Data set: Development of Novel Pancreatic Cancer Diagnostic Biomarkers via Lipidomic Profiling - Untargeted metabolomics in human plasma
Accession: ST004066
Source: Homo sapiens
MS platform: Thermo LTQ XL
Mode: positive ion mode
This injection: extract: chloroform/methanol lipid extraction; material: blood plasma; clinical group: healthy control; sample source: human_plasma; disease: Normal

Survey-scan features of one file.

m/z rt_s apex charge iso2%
371.314 298 3.7e5 - -
280.262 300 7.0e5 - -
270.278 302 6.0e6 1 -
298.309 302 2.0e7 1 -
320.291 303 1.6e6 - -
352.356 304 1.3e6 - -
340.356 304 8.2e5 - -
312.325 305 1.6e6 - -
282.278 305 1.3e6 - -
407.384 306 2.5e6 1 -
281.171 306 5.4e5 - -
135.101 306 5.2e5 - -
360.322 308 4.5e6 1 -
338.340 310 1.8e7 1 -
435.358 310 2.4e7 1 4
457.340 310 2.9e6 1 -
323.233 310 2.0e6 - -
98.984 310 1.3e6 - -
211.108 310 8.0e5 - -
340.355 315 4.6e6 1 -
362.337 315 1.0e6 - -
366.321 316 1.8e6 - -
285.297 317 9.3e6 1 -
445.366 317 5.6e5 - -
284.293 319 4.7e7 - -
205.085 319 5.5e5 - -
391.282 320 6.7e5 - -
280.161 320 5.0e5 - -
298.309 321 1.7e6 - -
370.330 321 6.0e5 - -
354.371 322 7.5e5 - -
340.320 323 8.1e5 - -
325.308 324 3.6e5 - -
301.140 324 1.1e6 - -
122.125 324 7.1e5 - -
281.171 324 6.7e5 - -
135.101 324 5.4e5 - -
209.051 324 4.4e5 - -
400.340 329 1.4e6 - -
149.022 330 7.2e5 - -
372.291 331 6.8e5 - -
308.293 332 2.3e6 - -
425.360 332 5.3e5 - -
243.286 333 1.3e6 - -
242.283 334 7.4e6 - -
429.371 336 3.6e6 1 -
586.436 336 6.7e5 - -
396.418 338 5.2e5 - -
340.356 339 6.5e5 - -
258.278 341 2.5e7 1 -
209.051 341 3.8e5 - -
495.567 343 3.3e5 - -
675.541 345 1.7e6 1 -
260.239 345 3.2e5 - -
426.356 346 1.0e6 - -
701.556 350 1.4e6 1 -
312.325 350 6.4e5 - -
442.352 352 2.3e6 1 -
205.085 354 3.3e5 - -
494.564 355 9.6e5 - -
209.051 355 3.2e5 - -
260.192 357 3.0e5 - -
195.035 357 2.5e5 - -
429.371 358 3.3e5 - -
689.557 360 3.7e5 - -
185.092 361 2.7e5 - -
780.551 367 9.4e5 1 -
281.171 373 1.7e5 - -
301.139 373 2.4e5 - -
756.550 373 1.7e5 - -
782.566 374 2.7e5 - -
680.477 376 1.7e5 - -
663.451 376 1.1e6 1 -
703.571 377 2.9e6 1 10
807.570 381 3.2e5 - -
806.565 382 6.6e5 - -
379.352 385 2.2e6 1 -
729.587 386 1.1e5 - -
782.567 389 1.0e6 1 11
209.051 391 7.7e4 - -
808.581 393 1.1e5 - -
758.566 396 1.3e6 1 12
258.278 404 1.5e6 1 -
209.050 404 1.7e5 - -
185.092 404 2.5e5 - -
143.045 404 1.6e5 - -
808.582 407 3.2e5 1 -
83.046 410 1.9e5 - -
195.035 410 1.3e5 - -
199.168 410 1.2e5 - -
429.371 412 2.4e5 - -
260.192 412 1.7e5 - -
301.139 413 4.6e5 - -
452.480 413 3.7e5 - -
281.171 413 2.7e5 - -
272.293 413 1.8e5 - -
784.581 413 8.2e5 1 -
792.586 413 2.9e5 - -
818.602 414 2.4e5 - -
810.597 414 2.1e5 - -
369.349 415 1.1e6 1 -
742.570 415 9.7e5 1 -
768.587 417 1.9e6 1 13
772.581 417 3.5e5 - -
279.157 419 7.4e5 - -
794.601 419 3.9e5 - -
149.022 419 2.1e5 - -
104.114 421 1.7e5 - -
731.602 421 2.0e5 - -
834.597 424 2.1e5 1 -
734.566 424 7.7e4 - -
760.582 428 8.0e5 1 12
810.596 434 5.0e5 1 -
83.046 436 1.4e5 - -
115.014 436 1.1e5 - -
185.092 437 2.8e5 - -
143.045 437 2.1e5 - -
301.140 437 1.6e5 - -
786.598 443 8.2e5 1 -
483.453 448 1.4e5 - -
259.281 452 2.1e5 - -
205.085 453 2.7e5 - -
391.282 453 2.5e5 - -
199.168 453 1.9e5 - -
421.399 454 2.7e5 - -
280.161 454 2.2e5 - -
143.045 457 2.4e5 - -
812.614 459 4.4e5 1 -
480.512 464 2.1e6 1 -
259.189 467 2.1e6 - -
391.283 467 3.9e5 - -
258.278 467 2.1e6 - -
272.294 467 3.3e5 - -
195.035 467 2.7e5 - -
279.158 468 1.9e6 1 -
205.085 468 3.7e5 - -
259.281 469 3.7e5 - -
135.101 469 3.5e5 - -
260.192 469 2.9e5 - -
149.022 470 4.2e5 - -
115.014 471 3.2e5 - -
143.045 471 6.0e5 - -
482.951 472 3.7e5 - -
759.634 476 4.2e5 - -
115.014 479 3.0e5 - -
788.614 483 4.6e5 - -
270.314 487 2.7e6 1 -
811.666 490 4.1e5 - -
149.023 497 4.1e5 - -
288.316 502 2.9e5 - -
286.309 504 1.9e7 1 -
391.283 504 3.3e5 - -
302.143 507 2.6e5 - -
259.281 514 3.9e5 - -
647.457 519 6.1e5 - -
508.543 525 3.4e6 1 -
83.046 531 3.7e5 - -
279.158 532 1.6e6 - -
301.140 534 2.2e6 1 -
258.278 535 2.5e6 1 -
281.171 535 1.3e6 - -
83.046 538 4.2e5 - -
463.446 539 7.2e6 1 -
813.682 546 5.4e5 1 -
787.666 546 3.3e5 - -
115.014 563 2.8e5 - -
369.350 567 4.0e5 - -
135.101 571 3.2e5 - -
115.014 584 2.8e5 - -
309.202 587 2.9e5 - -
391.282 594 3.4e5 - -
115.014 598 3.2e5 - -
286.309 599 6.6e6 1 -
309.202 601 3.4e5 - -
391.282 602 3.2e5 - -
536.574 605 1.4e6 1 -
205.085 614 3.3e5 - -
391.282 616 3.7e5 - -
494.527 617 4.5e5 - -
258.278 620 3.1e6 1 -
205.085 620 3.2e5 - -
157.083 623 7.0e5 - -
413.265 623 3.0e5 - -
122.125 634 3.4e5 - -
135.101 638 3.2e5 - -
100.998 638 3.1e5 - -
135.101 649 3.2e5 - -
158.963 657 3.3e5 - -
205.085 666 3.5e5 - -
157.080 667 6.6e5 - -
157.082 691 7.5e5 - -
209.051 691 7.4e5 - -
157.080 699 7.0e5 - -
413.264 701 4.0e5 - -
122.125 701 3.4e5 - -
205.085 702 3.3e5 - -
158.963 710 3.9e5 - -
157.082 722 7.5e5 - -
522.558 728 6.1e5 - -
149.023 728 4.8e5 - -
